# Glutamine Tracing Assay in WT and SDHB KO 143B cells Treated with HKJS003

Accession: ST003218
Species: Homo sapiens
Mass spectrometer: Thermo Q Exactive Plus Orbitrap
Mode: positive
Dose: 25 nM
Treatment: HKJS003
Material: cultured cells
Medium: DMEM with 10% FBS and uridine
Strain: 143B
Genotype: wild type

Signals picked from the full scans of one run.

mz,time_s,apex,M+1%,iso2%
142.098,565,3.3e4,-,-
331.069,565,2.4e4,-,-
234.077,567,3.4e5,9,-
129.139,567,2.2e5,-,-
128.954,567,1.6e5,-,-
335.090,567,1.4e5,-,-
303.178,568,1.7e5,-,-
274.990,568,1.0e5,-,-
79.042,568,8.6e4,-,-
178.059,568,7.4e4,-,-
310.188,568,6.3e4,-,-
89.108,568,5.8e4,-,-
122.007,568,5.5e4,-,-
268.103,568,5.5e4,-,-
144.928,568,5.3e4,-,-
139.988,568,4.4e4,-,-
167.013,568,3.9e4,-,-
209.033,568,3.8e4,-,-
180.102,568,3.8e4,-,-
84.064,568,3.6e4,-,-
172.112,568,2.9e4,-,-
153.077,570,2.8e5,-,-
289.162,570,2.6e5,-,-
130.164,570,6.5e4,-,-
222.112,570,4.9e4,-,-
167.118,570,3.6e4,-,-
192.062,570,3.2e4,-,-
211.133,570,2.8e4,-,-
156.133,570,2.7e4,-,-
261.156,571,1.8e5,-,-
253.008,571,7.9e4,-,-
130.155,571,5.0e4,-,-
164.930,571,4.5e4,-,-
171.102,571,3.6e4,-,-
123.117,571,3.5e4,-,-
687.202,571,3.5e4,-,-
379.038,571,3.2e4,-,-
142.159,571,2.9e4,-,-
125.096,571,2.5e4,-,-
267.039,573,1.2e5,-,-
326.014,573,8.1e4,-,-
221.076,573,5.6e4,-,-
363.999,573,4.9e4,-,-
178.036,573,4.4e4,-,-
142.027,573,3.8e4,-,-
150.128,573,3.8e4,-,-
304.032,573,3.5e4,-,-
290.146,574,3.4e5,9,-
263.124,574,2.1e5,-,-
209.059,574,9.5e4,-,-
325.056,574,5.1e4,-,-
560.471,574,4.9e4,-,-
237.185,574,4.4e4,-,-
248.088,574,4.0e4,-,-
536.374,574,3.9e4,-,-
333.300,574,3.5e4,-,-
110.097,574,3.5e4,-,-
97.040,574,3.2e4,-,-
283.019,576,2.9e5,-,-
357.056,576,1.9e5,-,-
380.132,576,1.2e5,-,-
268.141,576,4.9e4,-,-
342.017,576,4.1e4,-,-
182.118,576,3.0e4,-,-
246.060,577,6.8e4,-,-
272.053,577,5.7e4,-,-
81.034,577,4.3e4,-,-
138.067,577,3.6e4,-,-
163.123,577,3.2e4,-,-
108.057,577,3.0e4,-,-
321.018,578,2.0e5,-,-
338.076,578,1.5e5,-,-
261.031,578,9.5e4,-,-
130.164,578,5.5e4,-,-
207.005,578,4.0e4,-,-
91.071,578,4.0e4,-,-
440.998,578,3.4e4,-,-
205.004,578,2.5e4,-,-
224.072,580,4.1e5,-,-
267.065,580,3.4e5,-,-
109.029,580,2.7e5,-,-
322.016,580,2.5e5,-,-
279.992,580,1.6e5,-,-
377.969,580,9.0e4,-,-
160.043,580,4.9e4,-,-
251.185,580,4.6e4,-,-
87.045,580,4.5e4,-,-
120.091,580,4.5e4,-,-
247.053,580,4.0e4,-,-
123.092,580,3.3e4,-,-
134.027,581,4.0e5,-,-
280.990,581,3.1e5,-,-
376.971,581,2.8e5,-,-
357.934,581,1.2e5,-,-
474.949,581,9.1e4,-,-
501.062,581,9.0e4,-,-
398.953,581,8.8e4,-,-
235.005,581,5.2e4,-,-
246.054,581,4.9e4,-,-
239.070,581,4.8e4,-,-
168.978,581,4.3e4,-,-
282.987,581,3.9e4,-,-
381.952,581,3.8e4,-,-
107.086,581,3.1e4,-,-
306.095,583,1.5e5,-,-
74.095,583,1.3e5,-,-
304.162,583,1.2e5,-,-
378.967,583,1.1e5,-,-
336.894,583,9.3e4,-,-
414.885,583,8.0e4,-,-
394.353,583,5.2e4,-,-
324.014,583,4.9e4,-,-
184.048,583,4.0e4,-,-
152.082,583,3.9e4,-,-
75.103,583,3.8e4,-,-
259.957,583,3.8e4,-,-
262.140,584,2.8e5,-,-
225.016,584,5.3e4,-,-
416.861,584,5.2e4,-,-
165.102,584,3.6e4,-,-
156.133,584,3.5e4,-,-
135.081,584,3.5e4,-,-
184.133,584,3.4e4,-,-
261.037,586,1.3e5,-,-
358.876,586,9.0e4,-,-
314.120,586,7.2e4,-,-
256.928,586,4.8e4,-,-
133.125,586,3.6e4,-,-
210.113,586,3.4e4,-,-
243.027,587,2.8e5,-,-
131.118,587,2.4e5,-,-
300.984,587,1.0e5,-,-
297.120,587,9.5e4,-,-
133.080,587,4.4e4,-,-
461.918,587,4.1e4,-,-
120.966,587,3.9e4,-,-
438.843,587,3.8e4,-,-
611.185,587,3.0e4,-,-
96.081,588,4.1e5,-,-
310.113,588,1.8e5,-,-
311.110,588,1.7e5,-,-
313.123,588,1.1e5,-,-
298.117,588,9.7e4,-,-
278.910,588,6.9e4,-,-
380.858,588,6.7e4,-,-
210.099,588,5.6e4,-,-
167.013,588,3.9e4,-,-
141.091,588,3.7e4,-,-
237.016,588,3.5e4,-,-
240.925,588,3.0e4,-,-
219.006,590,6.6e4,-,-
313.030,590,4.9e4,-,-
255.232,590,3.6e4,-,-
336.105,590,3.5e4,-,-
273.037,591,9.8e4,-,-
211.096,591,5.0e4,-,-
315.103,591,4.8e4,-,-
174.113,591,3.9e4,-,-
150.078,591,3.5e4,-,-
276.156,593,1.8e5,-,-
205.082,593,1.2e5,-,-
312.098,593,7.5e4,-,-
260.197,594,1.2e5,-,-
258.663,594,6.9e4,-,-
391.284,594,3.9e4,-,-
70.049,594,3.2e4,-,-
183.102,594,3.2e4,-,-
234.222,594,3.0e4,-,-
259.191,594,2.9e4,-,-
510.994,596,2.0e5,45,-
627.950,596,1.2e5,33,-
97.029,596,1.1e5,-,-
567.970,596,4.7e4,-,-
725.926,596,4.4e4,-,-
108.058,596,2.9e4,-,-
106.087,596,2.8e4,-,-
186.016,597,3.4e5,-,-
529.970,597,3.1e5,37,29
570.999,597,3.0e5,31,23
553.061,597,1.4e5,-,-
567.063,597,1.4e5,-,-
529.987,597,1.2e5,-,-
310.087,597,5.4e4,-,-
546.999,597,4.1e4,-,-
97.085,597,4.1e4,-,-
143.118,597,4.1e4,-,-
163.075,597,4.0e4,-,-
192.102,597,3.4e4,-,-
612.121,599,3.3e5,24,-
88.040,599,1.1e5,-,-
207.998,599,7.2e4,-,-
130.164,599,6.3e4,-,-
589.045,600,3.8e5,16,-
205.155,600,1.9e5,-,-
426.992,600,1.3e5,-,-
141.114,600,9.7e4,-,-
187.013,600,6.1e4,-,-
118.091,600,5.1e4,-,-
251.201,600,4.7e4,-,-
127.123,600,4.4e4,-,-
